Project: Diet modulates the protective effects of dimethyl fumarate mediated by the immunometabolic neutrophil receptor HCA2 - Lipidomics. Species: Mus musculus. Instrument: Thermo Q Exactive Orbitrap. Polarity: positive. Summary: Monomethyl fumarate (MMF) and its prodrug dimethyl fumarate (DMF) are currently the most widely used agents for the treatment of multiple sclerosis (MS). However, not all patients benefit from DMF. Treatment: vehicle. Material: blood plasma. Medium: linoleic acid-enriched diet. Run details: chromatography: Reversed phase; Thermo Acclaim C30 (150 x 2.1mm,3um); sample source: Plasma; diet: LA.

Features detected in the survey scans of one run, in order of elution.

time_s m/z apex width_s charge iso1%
790 1167.810 1.1e6 13 1 69
790 1285.901 9.9e5 9 2 80
790 847.664 8.2e5 23 - -
790 1499.928 7.4e5 13 1 92
790 1636.238 7.4e5 20 1 120
790 1015.566 5.9e5 27 - -
790 1260.400 4.2e5 13 - -
793 822.635 1.1e7 20 1 54
793 1650.237 5.1e6 17 1 91
793 814.552 3.3e6 19 1 54
793 1230.418 2.7e6 13 2 126
793 804.632 2.6e6 20 1 63
793 1484.918 1.6e6 13 1 78
793 1618.259 1.4e6 10 1 98
793 823.604 1.4e6 19 2 124
793 589.556 1.3e6 13 - -
793 1482.904 1.3e6 13 1 79
793 848.613 1.3e6 23 1 55
793 1501.942 1.1e6 13 1 72
793 1243.426 1.1e6 13 - -
793 1676.252 9.2e5 13 1 60
793 1674.240 7.1e5 17 - -
793 1504.886 7.0e5 10 1 80
793 1264.411 7.0e5 17 2 171
793 902.587 6.0e5 40 - -
793 1634.238 5.5e5 16 - -
793 825.110 4.9e5 13 - -
793 1298.909 4.9e5 16 - -
793 1242.423 4.5e5 13 - -
796 1398.150 9.8e6 16 1 82
796 860.614 7.9e6 16 1 51
796 807.635 7.8e6 16 1 52
796 834.598 5.1e6 31 1 54
796 738.625 3.5e6 16 1 64
796 778.576 3.0e6 16 1 47
796 756.636 3.0e6 16 1 40
796 698.255 2.9e6 13 1 68
796 730.575 2.9e6 17 1 55
796 852.588 2.7e6 19 1 47
796 844.618 1.6e6 16 1 56
796 815.715 1.3e6 19 - -
796 576.571 1.1e6 13 1 54
796 894.572 8.8e5 43 - -
796 873.683 7.8e5 13 - -
796 918.617 7.5e5 36 1 53
796 968.711 6.6e5 26 - -
796 777.541 5.6e5 13 - -
796 800.559 4.9e5 13 - -
796 631.566 4.2e5 13 - -
796 822.598 3.6e5 24 - -
800 798.637 1.2e7 22 1 54
800 904.602 1.0e7 43 1 52
800 570.547 1.0e7 13 1 37
800 1424.165 7.9e6 13 1 88
800 1198.091 6.8e6 13 1 71
800 605.584 5.6e6 13 1 38
800 778.619 4.6e6 16 1 49
800 862.628 3.7e6 22 - -
800 808.585 3.0e6 52 1 44
800 820.619 2.8e6 16 1 49
800 782.570 2.7e6 77 1 47
800 609.534 1.9e6 13 - -
800 776.618 1.7e6 35 1 52
800 1534.179 1.0e6 16 1 113
800 1561.199 9.5e5 16 1 69
800 1423.151 9.5e5 13 - -
800 921.592 9.4e5 40 1 62
800 806.569 9.4e5 66 1 44
800 626.514 9.3e5 13 - -
800 569.541 9.3e5 10 - -
800 928.603 8.3e5 19 1 43
800 832.582 8.1e5 29 1 47
800 875.623 6.4e5 16 - -
800 1556.161 5.8e5 19 1 80
800 1582.177 5.2e5 13 1 130
800 1397.135 5.2e5 13 - -
800 960.590 3.2e5 37 - -
800 829.681 2.9e5 13 - -
803 746.571 1.3e7 19 1 46
803 824.651 7.9e6 23 1 48
803 605.551 5.6e6 19 1 48
803 768.553 2.1e6 16 - -
803 754.575 1.6e6 13 1 54
803 837.684 1.2e6 16 - -
803 790.534 1.0e6 9 - -
803 760.620 6.6e5 24 1 49
803 780.554 6.5e5 64 1 56
803 890.664 6.4e5 22 1 55
803 633.583 5.8e5 12 - -
803 859.666 5.0e5 9 - -
803 858.520 4.1e5 12 - -
803 776.560 2.6e5 16 - -
803 877.574 2.0e5 67 - -
806 1470.907 1.5e6 14 1 97
806 942.695 1.3e6 10 1 64
806 1492.889 8.4e5 14 - -
806 1487.933 8.1e5 14 - -
806 1359.851 5.4e5 13 - -
806 1458.909 4.8e5 10 1 98
806 1082.549 4.3e5 40 1 73
806 641.588 4.0e5 10 - -
806 926.509 4.0e5 12 - -
806 642.516 3.9e5 23 - -
806 1475.933 3.5e5 10 - -
809 628.604 1.0e6 16 1 45
809 1337.869 5.9e5 13 1 74
809 759.611 4.0e5 16 - -
809 1480.888 3.6e5 16 1 61
812 830.648 4.7e6 13 1 52
812 850.668 1.7e6 18 - -
812 808.670 1.3e6 13 1 65
812 872.652 1.2e6 20 1 44
812 1644.274 8.4e5 13 1 90
812 667.528 7.3e5 19 1 46
812 791.661 7.1e5 10 1 30
812 1496.924 4.9e5 13 1 92
812 629.513 4.7e5 10 - -
812 1518.904 3.9e5 13 1 63
812 1513.949 3.2e5 10 - -
812 615.572 3.0e5 15 - -
814 548.505 4.5e5 10 - -
814 814.736 4.0e5 21 - -
814 969.716 3.8e5 28 - -
814 590.548 3.7e5 10 - -
814 818.604 2.6e5 30 - -
814 615.497 2.4e5 19 - -
816 765.562 8.7e5 11 1 50
816 619.492 8.1e5 14 1 38
816 990.746 8.0e5 15 1 49
816 614.536 5.0e5 12 - -
816 810.633 4.3e5 16 - -
819 565.567 2.5e6 13 1 42
819 972.591 1.7e6 43 1 55
819 852.647 7.4e5 23 1 56
819 761.654 7.0e5 21 1 54
819 1108.567 5.7e5 32 1 66
819 665.588 5.0e5 16 - -
819 1012.728 4.1e5 19 1 53
819 666.640 2.3e5 10 - -
819 886.593 2.3e5 15 - -
819 1020.765 2.1e5 13 1 87
819 1098.535 2.1e5 15 - -
819 1122.581 2.1e5 30 - -
821 587.549 1.3e6 13 1 37
821 1040.578 9.1e5 43 1 53
821 796.586 6.6e5 16 1 56
821 718.575 4.8e5 26 1 52
821 1176.553 3.6e5 21 1 59
821 986.607 3.0e5 30 - -
821 962.561 2.6e5 26 - -
821 1054.594 2.5e5 34 - -
823 826.632 9.2e6 19 1 53
823 831.695 3.7e6 17 1 57
823 848.613 1.8e6 19 1 53
823 853.681 1.3e6 17 1 58
823 916.603 4.8e5 16 1 64
823 639.572 4.7e5 17 1 49
823 921.663 2.3e5 13 - -
823 923.600 2.1e5 15 - -
827 846.637 3.2e6 29 1 52
827 889.640 1.5e6 19 1 55
827 868.620 7.5e5 17 1 51
827 957.629 4.2e5 19 1 56
827 1635.277 4.0e5 14 1 114
827 666.581 3.4e5 11 - -
827 1025.616 3.2e5 19 1 45
827 602.587 2.3e5 12 - -
827 1093.603 2.1e5 17 1 48
830 821.651 1.2e7 17 1 50
830 756.591 6.1e5 17 1 74
830 1175.744 5.8e5 12 2 107
830 764.640 5.1e5 14 1 44
830 782.654 3.3e5 14 - -
830 1360.907 2.5e5 12 - -
830 730.612 2.5e5 43 1 48
832 1492.888 9.5e6 17 1 82
832 1487.933 8.3e6 15 1 78
832 682.635 2.9e6 14 1 51
832 844.688 2.6e6 14 1 47
832 1514.869 1.5e6 17 1 105
832 768.930 1.2e6 17 2 84
832 1582.858 6.8e5 14 1 78
832 964.730 6.7e5 14 1 51
832 1515.372 5.7e5 12 2 270
832 664.625 5.5e5 11 1 54
832 1452.895 5.1e5 14 1 111
832 634.575 5.1e5 11 1 42
832 986.718 4.7e5 19 1 58
832 1504.380 4.0e5 12 2 131
832 612.593 3.7e5 11 - -
832 1168.263 2.9e5 12 2 104
832 1655.283 2.7e5 15 - -
832 429.373 2.2e5 22 - -
832 1572.829 2.0e5 14 - -
836 641.512 1.9e6 17 1 37
836 1197.799 4.7e5 11 1 63
836 960.705 3.3e5 14 1 76
836 636.558 3.3e5 17 - -
836 934.659 2.5e5 11 - -
838 649.518 6.2e5 11 1 52
